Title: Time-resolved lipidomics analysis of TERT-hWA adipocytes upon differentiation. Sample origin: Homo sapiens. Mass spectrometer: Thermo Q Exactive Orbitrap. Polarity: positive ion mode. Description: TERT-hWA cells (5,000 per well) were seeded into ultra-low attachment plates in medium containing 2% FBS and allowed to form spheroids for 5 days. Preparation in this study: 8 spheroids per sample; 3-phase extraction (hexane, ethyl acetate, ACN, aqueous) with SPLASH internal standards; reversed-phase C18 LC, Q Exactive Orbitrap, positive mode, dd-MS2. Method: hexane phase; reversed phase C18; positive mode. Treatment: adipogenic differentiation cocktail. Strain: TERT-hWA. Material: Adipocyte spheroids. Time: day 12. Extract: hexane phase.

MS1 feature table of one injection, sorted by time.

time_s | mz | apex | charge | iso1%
1641 | 493.409 | 1.5e5 | - | -
1641 | 332.207 | 9.6e4 | - | -
1641 | 516.427 | 8.5e4 | - | -
1641 | 332.006 | 7.6e4 | - | -
1641 | 334.479 | 6.5e4 | - | -
1641 | 315.150 | 6.2e4 | - | -
1644 | 550.511 | 3.8e5 | - | -
1644 | 648.463 | 1.9e5 | 1 | 27
1644 | 372.320 | 1.7e5 | - | -
1644 | 332.999 | 7.8e4 | - | -
1644 | 384.347 | 6.3e4 | - | -
1644 | 325.163 | 6.3e4 | - | -
1644 | 544.458 | 5.9e4 | - | -
1644 | 341.305 | 5.8e4 | - | -
1644 | 252.051 | 5.0e4 | - | -
1644 | 392.796 | 4.9e4 | - | -
1647 | 265.217 | 1.4e5 | - | -
1647 | 257.191 | 1.3e5 | - | -
1647 | 379.253 | 5.8e4 | - | -
1647 | 362.759 | 5.6e4 | - | -
1647 | 305.172 | 5.4e4 | - | -
1647 | 281.211 | 5.1e4 | - | -
1647 | 553.198 | 4.6e4 | - | -
1649 | 385.776 | 8.4e4 | - | -
1649 | 562.521 | 7.5e4 | - | -
1649 | 274.202 | 6.9e4 | - | -
1649 | 851.790 | 5.1e4 | - | -
1649 | 402.358 | 5.0e4 | - | -
1652 | 356.280 | 1.4e5 | - | -
1652 | 347.891 | 1.2e5 | - | -
1652 | 264.910 | 9.9e4 | - | -
1652 | 386.919 | 7.9e4 | - | -
1652 | 422.290 | 6.3e4 | - | -
1652 | 256.821 | 6.3e4 | - | -
1652 | 330.170 | 6.1e4 | - | -
1652 | 339.289 | 4.5e4 | - | -
1655 | 281.165 | 1.1e5 | - | -
1655 | 497.425 | 7.3e4 | - | -
1655 | 257.185 | 5.6e4 | - | -
1655 | 792.709 | 4.6e4 | - | -
1655 | 701.256 | 4.4e4 | - | -
1657 | 556.443 | 2.1e5 | 1 | 32
1657 | 612.184 | 2.0e5 | - | -
1657 | 415.317 | 6.1e4 | - | -
1657 | 311.185 | 5.9e4 | - | -
1657 | 349.237 | 5.9e4 | - | -
1657 | 274.189 | 5.8e4 | - | -
1660 | 309.227 | 1.6e5 | - | -
1660 | 320.872 | 1.4e5 | - | -
1660 | 261.243 | 1.0e5 | - | -
1660 | 388.859 | 8.8e4 | - | -
1660 | 320.207 | 5.2e4 | - | -
1663 | 331.203 | 2.7e5 | - | -
1663 | 294.155 | 1.5e5 | - | -
1663 | 279.232 | 1.5e5 | - | -
1663 | 448.351 | 1.0e5 | - | -
1663 | 336.568 | 9.0e4 | - | -
1663 | 754.339 | 8.5e4 | - | -
1663 | 488.396 | 7.3e4 | - | -
1663 | 548.877 | 6.7e4 | - | -
1663 | 374.327 | 5.8e4 | - | -
1663 | 400.885 | 5.6e4 | - | -
1663 | 309.168 | 5.5e4 | - | -
1663 | 601.472 | 4.9e4 | - | -
1663 | 254.824 | 4.5e4 | - | -
1665 | 279.180 | 1.1e5 | - | -
1665 | 407.847 | 4.4e4 | - | -
1665 | 341.094 | 4.3e4 | - | -
1668 | 253.180 | 1.5e5 | - | -
1668 | 299.258 | 9.5e4 | - | -
1668 | 322.869 | 9.0e4 | - | -
1668 | 371.163 | 8.2e4 | - | -
1668 | 332.897 | 7.2e4 | - | -
1668 | 288.181 | 6.8e4 | - | -
1668 | 751.563 | 6.0e4 | - | -
1668 | 463.131 | 5.5e4 | - | -
1668 | 272.222 | 5.3e4 | - | -
1668 | 456.230 | 4.7e4 | - | -
1668 | 267.269 | 4.7e4 | - | -
1668 | 702.537 | 4.6e4 | - | -
1668 | 391.108 | 4.5e4 | - | -
1671 | 289.274 | 1.9e5 | - | -
1671 | 403.233 | 1.4e5 | - | -
1671 | 252.189 | 1.4e5 | - | -
1671 | 318.191 | 9.5e4 | - | -
1671 | 357.147 | 8.8e4 | - | -
1671 | 267.232 | 6.5e4 | - | -
1671 | 336.202 | 6.2e4 | - | -
1671 | 263.164 | 4.3e4 | - | -
1673 | 478.390 | 2.5e5 | - | -
1673 | 302.197 | 1.7e5 | - | -
1673 | 272.150 | 1.3e5 | - | -
1673 | 613.184 | 9.3e4 | - | -
1673 | 405.849 | 7.1e4 | - | -
1673 | 321.206 | 6.6e4 | - | -
1673 | 260.150 | 5.8e4 | - | -
1673 | 290.160 | 5.7e4 | - | -
1676 | 304.176 | 5.8e4 | - | -
1676 | 455.314 | 4.4e4 | - | -
1679 | 546.344 | 1.7e5 | - | -
1679 | 370.129 | 1.3e5 | - | -
1679 | 362.227 | 6.6e4 | - | -
1681 | 764.575 | 3.0e5 | - | -
1681 | 330.009 | 2.2e5 | - | -
1681 | 500.244 | 8.5e4 | - | -
1681 | 281.843 | 8.1e4 | - | -
1681 | 295.212 | 7.1e4 | - | -
1681 | 766.582 | 5.1e4 | - | -
1681 | 536.804 | 4.7e4 | - | -
1681 | 259.205 | 4.3e4 | - | -
1684 | 269.175 | 9.5e4 | - | -
1684 | 667.951 | 5.6e4 | - | -
1684 | 281.137 | 5.1e4 | - | -
1687 | 297.243 | 3.2e5 | - | -
1687 | 269.248 | 1.7e5 | - | -
1687 | 319.225 | 1.6e5 | - | -
1687 | 462.147 | 8.1e4 | - | -
1687 | 330.301 | 6.7e4 | - | -
1687 | 319.285 | 6.5e4 | - | -
1687 | 271.190 | 5.9e4 | - | -
1687 | 458.844 | 5.6e4 | - | -
1687 | 483.866 | 5.4e4 | - | -
1687 | 305.172 | 4.5e4 | - | -
1689 | 251.047 | 3.2e5 | - | -
1689 | 425.366 | 1.3e5 | - | -
1689 | 344.228 | 1.1e5 | - | -
1689 | 322.187 | 6.0e4 | - | -
1689 | 555.177 | 4.9e4 | - | -
1689 | 391.342 | 4.6e4 | - | -
1692 | 283.176 | 5.8e4 | - | -
1692 | 257.211 | 4.6e4 | - | -
1692 | 444.878 | 4.4e4 | - | -
1694 | 288.225 | 9.6e4 | - | -
1694 | 701.256 | 6.0e4 | - | -
1694 | 257.175 | 5.5e4 | - | -
1697 | 434.781 | 7.1e4 | - | -
1697 | 334.186 | 6.3e4 | - | -
1697 | 316.212 | 6.2e4 | - | -
1697 | 539.165 | 4.8e4 | - | -
1700 | 262.913 | 2.2e5 | - | -
1700 | 275.259 | 2.1e5 | - | -
1700 | 414.313 | 1.8e5 | - | -
1700 | 260.186 | 1.6e5 | - | -
1700 | 287.962 | 8.2e4 | - | -
1700 | 363.231 | 6.4e4 | - | -
1700 | 352.983 | 4.3e4 | - | -
1702 | 288.956 | 3.5e5 | - | -
1702 | 464.293 | 5.9e4 | - | -
1702 | 390.856 | 5.8e4 | - | -
1702 | 267.269 | 4.5e4 | - | -
1702 | 356.389 | 4.4e4 | - | -
1705 | 773.276 | 5.7e4 | - | -
1705 | 519.361 | 5.7e4 | - | -
1705 | 297.279 | 5.5e4 | - | -
1708 | 285.243 | 8.5e4 | - | -
1708 | 400.234 | 7.5e4 | - | -
1708 | 304.300 | 5.8e4 | - | -
1708 | 285.206 | 5.1e4 | - | -
1710 | 498.401 | 5.3e4 | - | -
1710 | 293.136 | 4.2e4 | - | -
1713 | 334.837 | 6.9e4 | - | -
1713 | 553.198 | 4.7e4 | - | -
1713 | 271.190 | 4.7e4 | - | -
1713 | 295.189 | 4.2e4 | - | -
1716 | 526.432 | 3.6e5 | - | -
1716 | 300.217 | 6.2e4 | - | -
1716 | 368.265 | 6.1e4 | - | -
1716 | 402.358 | 5.7e4 | - | -
1716 | 291.195 | 4.9e4 | - | -
1718 | 334.479 | 6.0e4 | - | -
1718 | 266.850 | 5.3e4 | - | -
1718 | 339.142 | 5.0e4 | - | -
1721 | 400.298 | 9.2e4 | - | -
1721 | 286.202 | 6.1e4 | - | -
1721 | 326.342 | 5.8e4 | - | -
1721 | 257.211 | 4.6e4 | - | -
1721 | 288.254 | 4.5e4 | - | -
1724 | 504.850 | 5.8e4 | - | -
1724 | 352.234 | 4.8e4 | - | -
1726 | 278.269 | 5.7e4 | - | -
1726 | 277.178 | 5.3e4 | - | -
1726 | 761.222 | 5.2e4 | - | -
1726 | 305.172 | 5.0e4 | - | -
1726 | 437.347 | 4.8e4 | - | -
1729 | 285.131 | 9.4e4 | - | -
1729 | 520.438 | 6.9e4 | - | -
1732 | 524.835 | 6.4e4 | - | -
1732 | 434.781 | 5.1e4 | - | -
1734 | 328.082 | 1.8e5 | - | -
1734 | 305.253 | 1.5e5 | - | -
1737 | 262.051 | 1.8e5 | - | -
1737 | 272.186 | 1.5e5 | - | -
1737 | 458.844 | 5.0e4 | - | -
1737 | 288.217 | 4.6e4 | - | -
1737 | 493.895 | 4.3e4 | - | -
1737 | 293.869 | 4.3e4 | - | -
1737 | 399.348 | 4.3e4 | - | -
1740 | 430.244 | 5.6e4 | - | -
1740 | 353.267 | 4.3e4 | - | -
1742 | 291.157 | 4.6e4 | - | -
1742 | 309.131 | 4.0e4 | - | -
1745 | 428.199 | 1.2e5 | - | -
1745 | 700.256 | 1.1e5 | - | -
1745 | 313.162 | 8.6e4 | - | -
1745 | 258.170 | 5.4e4 | - | -
1745 | 281.211 | 5.0e4 | - | -
1745 | 601.472 | 4.9e4 | - | -
1745 | 291.194 | 4.4e4 | - | -
1748 | 359.859 | 8.3e4 | - | -
1750 | 330.900 | 1.9e5 | - | -
1750 | 355.282 | 5.5e4 | - | -
1750 | 667.952 | 4.7e4 | - | -
1753 | 337.236 | 8.4e4 | - | -
1756 | 268.199 | 6.2e4 | - | -
1756 | 352.234 | 5.5e4 | - | -
1756 | 332.332 | 5.4e4 | - | -
1756 | 257.175 | 5.2e4 | - | -
1758 | 366.264 | 1.1e5 | - | -
1758 | 278.132 | 6.6e4 | - | -
1758 | 773.275 | 4.9e4 | - | -
1761 | 326.269 | 8.1e4 | - | -
1761 | 317.136 | 4.9e4 | - | -
1763 | 314.196 | 1.4e5 | - | -
1763 | 584.474 | 1.2e5 | - | -
1763 | 311.220 | 6.1e4 | - | -
1763 | 529.462 | 4.9e4 | - | -
1766 | 268.176 | 7.0e4 | - | -
1766 | 463.132 | 5.5e4 | - | -
1766 | 252.051 | 5.1e4 | - | -
1766 | 330.264 | 5.1e4 | - | -
1766 | 290.160 | 4.8e4 | - | -
1766 | 544.458 | 4.1e4 | - | -
1769 | 402.825 | 9.2e4 | - | -
1769 | 257.211 | 4.7e4 | - | -
1771 | 293.173 | 9.7e4 | - | -
1771 | 328.249 | 5.0e4 | - | -
1771 | 309.132 | 5.0e4 | - | -
1774 | 415.878 | 5.8e4 | - | -
1774 | 410.940 | 4.4e4 | - | -
1777 | 570.458 | 2.8e5 | - | -
1777 | 252.998 | 1.1e5 | - | -
1777 | 364.234 | 5.1e4 | - | -
1777 | 311.295 | 4.7e4 | - | -
1777 | 701.255 | 4.7e4 | - | -
1777 | 553.198 | 4.3e4 | - | -
1777 | 380.828 | 4.1e4 | - | -
1779 | 357.919 | 7.5e4 | - | -
1779 | 390.856 | 4.8e4 | - | -
1779 | 702.537 | 4.8e4 | - | -
1782 | 341.158 | 6.8e4 | - | -
1782 | 361.856 | 5.9e4 | - | -
1782 | 284.223 | 5.1e4 | - | -
1785 | 456.847 | 7.7e4 | - | -
1785 | 353.230 | 5.0e4 | - | -
1785 | 493.895 | 4.9e4 | - | -
1785 | 272.222 | 4.8e4 | - | -
1785 | 332.332 | 4.3e4 | - | -
1787 | 251.001 | 1.7e5 | - | -
1787 | 285.965 | 8.7e4 | - | -
1787 | 274.165 | 7.1e4 | - | -
1787 | 551.515 | 4.8e4 | - | -
1787 | 341.306 | 4.5e4 | - | -
1790 | 568.325 | 4.3e4 | - | -
1793 | 585.450 | 6.1e4 | - | -
1793 | 291.194 | 5.2e4 | - | -
1793 | 278.269 | 4.9e4 | - | -
1793 | 371.102 | 4.5e4 | - | -
1795 | 552.198 | 9.8e4 | - | -
1795 | 513.420 | 8.4e4 | - | -
1795 | 366.253 | 6.1e4 | - | -
1795 | 485.360 | 5.9e4 | - | -
1798 | 335.256 | 6.6e4 | - | -
1798 | 519.361 | 5.6e4 | - | -
1798 | 468.873 | 5.3e4 | - | -
1803 | 427.847 | 9.3e4 | - | -
1803 | 303.985 | 4.8e4 | - | -
1806 | 470.247 | 8.5e4 | - | -
1806 | 317.305 | 6.4e4 | - | -
1806 | 305.172 | 5.5e4 | - | -
1806 | 371.885 | 4.7e4 | - | -
1808 | 264.254 | 1.7e5 | - | -
1808 | 271.116 | 1.2e5 | - | -
1808 | 330.264 | 4.9e4 | - | -
1808 | 387.136 | 4.4e4 | - | -
1814 | 458.844 | 5.0e4 | - | -
1816 | 499.906 | 5.3e4 | - | -
1816 | 553.199 | 4.5e4 | - | -
1819 | 554.177 | 9.8e4 | - | -
1819 | 374.327 | 5.0e4 | - | -
1822 | 297.131 | 6.2e4 | - | -
1822 | 363.311 | 5.5e4 | - | -
1822 | 343.173 | 4.5e4 | - | -
1824 | 406.786 | 5.8e4 | - | -
1824 | 339.142 | 5.7e4 | - | -
1824 | 429.319 | 4.5e4 | - | -
1824 | 266.197 | 4.3e4 | - | -
1827 | 332.332 | 5.0e4 | - | -
1827 | 281.843 | 4.4e4 | - | -
1832 | 251.201 | 1.6e5 | - | -
1832 | 400.828 | 1.0e5 | - | -
1832 | 772.275 | 8.7e4 | - | -
1832 | 462.147 | 7.5e4 | - | -
1832 | 330.264 | 4.8e4 | - | -
1832 | 454.294 | 4.6e4 | - | -
1835 | 265.142 | 8.1e4 | - | -
1835 | 541.451 | 6.4e4 | - | -
1835 | 437.347 | 5.8e4 | - | -
1835 | 402.358 | 4.8e4 | - | -
1835 | 504.849 | 4.2e4 | - | -
1837 | 563.822 | 6.3e4 | - | -
1840 | 702.537 | 4.7e4 | - | -
1843 | 429.844 | 6.5e4 | - | -
1843 | 289.178 | 6.2e4 | - | -
1843 | 497.831 | 5.3e4 | - | -
1845 | 366.253 | 5.9e4 | - | -
1845 | 311.295 | 5.6e4 | - | -
1845 | 267.269 | 5.3e4 | - | -
1845 | 284.222 | 5.2e4 | - | -
1845 | 585.376 | 4.8e4 | - | -
1848 | 527.436 | 1.1e5 | - | -
1848 | 751.563 | 5.7e4 | - | -
1848 | 260.150 | 5.4e4 | - | -
1848 | 470.334 | 5.0e4 | - | -
1848 | 568.326 | 4.5e4 | - | -
1851 | 281.137 | 5.7e4 | - | -
1851 | 341.194 | 4.7e4 | - | -
1853 | 309.168 | 6.0e4 | - | -
1853 | 368.265 | 5.5e4 | - | -
1853 | 291.194 | 4.1e4 | - | -
1856 | 551.515 | 5.7e4 | - | -
1856 | 432.282 | 5.3e4 | - | -
1859 | 519.361 | 5.0e4 | - | -
1861 | 262.165 | 6.8e4 | - | -
1861 | 536.804 | 6.4e4 | - | -
1861 | 363.311 | 5.1e4 | - | -
1861 | 507.860 | 4.8e4 | - | -
1861 | 285.169 | 3.9e4 | - | -
1864 | 398.888 | 1.7e5 | - | -
1864 | 308.941 | 9.2e4 | - | -
1864 | 338.232 | 8.1e4 | - | -
1864 | 371.885 | 5.9e4 | - | -
1864 | 499.906 | 4.9e4 | - | -
1867 | 344.866 | 1.5e5 | - | -
1867 | 280.176 | 4.6e4 | - | -
1869 | 377.269 | 5.4e4 | - | -
1869 | 307.225 | 4.3e4 | - | -
1872 | 299.147 | 1.4e5 | - | -
1872 | 450.359 | 1.0e5 | - | -
1872 | 408.333 | 5.4e4 | - | -
1872 | 419.352 | 5.1e4 | - | -
1872 | 309.131 | 4.9e4 | - | -
1872 | 264.853 | 4.7e4 | - | -
1875 | 441.298 | 3.0e5 | - | -
1875 | 309.204 | 2.7e5 | - | -
1875 | 251.127 | 1.0e5 | - | -
1875 | 283.152 | 9.9e4 | - | -
1875 | 441.789 | 9.5e4 | - | -
1875 | 497.398 | 8.0e4 | - | -
1875 | 455.314 | 6.7e4 | - | -
1875 | 315.150 | 5.9e4 | - | -
1875 | 295.116 | 5.7e4 | - | -
1875 | 631.810 | 5.5e4 | - | -
1877 | 295.152 | 6.6e4 | - | -
1877 | 339.142 | 5.9e4 | - | -
1877 | 478.927 | 5.2e4 | - | -
1877 | 493.895 | 5.0e4 | - | -
1877 | 773.276 | 4.8e4 | - | -
1877 | 488.396 | 4.3e4 | - | -
1880 | 306.944 | 9.2e4 | - | -
1880 | 311.147 | 8.9e4 | - | -
1880 | 736.544 | 6.0e4 | - | -
1880 | 437.347 | 5.3e4 | - | -
1880 | 585.478 | 4.8e4 | - | -
1880 | 588.553 | 4.2e4 | - | -
1883 | 534.864 | 1.3e5 | - | -
1883 | 385.154 | 6.3e4 | - | -
1883 | 381.341 | 6.2e4 | - | -
1883 | 555.467 | 6.1e4 | - | -
1883 | 504.349 | 5.7e4 | - | -
1883 | 281.137 | 5.5e4 | - | -
1883 | 252.051 | 5.3e4 | - | -
1883 | 307.189 | 4.5e4 | - | -
1883 | 362.216 | 4.5e4 | - | -
1883 | 328.249 | 4.2e4 | - | -
1885 | 269.136 | 1.3e5 | - | -
1885 | 341.930 | 7.3e4 | - | -
1885 | 278.269 | 5.4e4 | - | -
1885 | 585.376 | 5.0e4 | - | -
1885 | 519.360 | 4.5e4 | - | -
1885 | 421.889 | 4.5e4 | - | -
1888 | 297.169 | 6.2e4 | - | -
1888 | 330.301 | 5.4e4 | - | -
1888 | 592.822 | 4.8e4 | - | -
1888 | 345.898 | 4.7e4 | - | -
1888 | 507.860 | 4.6e4 | - | -
1888 | 311.295 | 4.6e4 | - | -
1890 | 454.293 | 4.8e4 | - | -
1890 | 538.145 | 4.5e4 | - | -
1890 | 386.282 | 4.1e4 | - | -
1893 | 267.158 | 1.0e5 | - | -
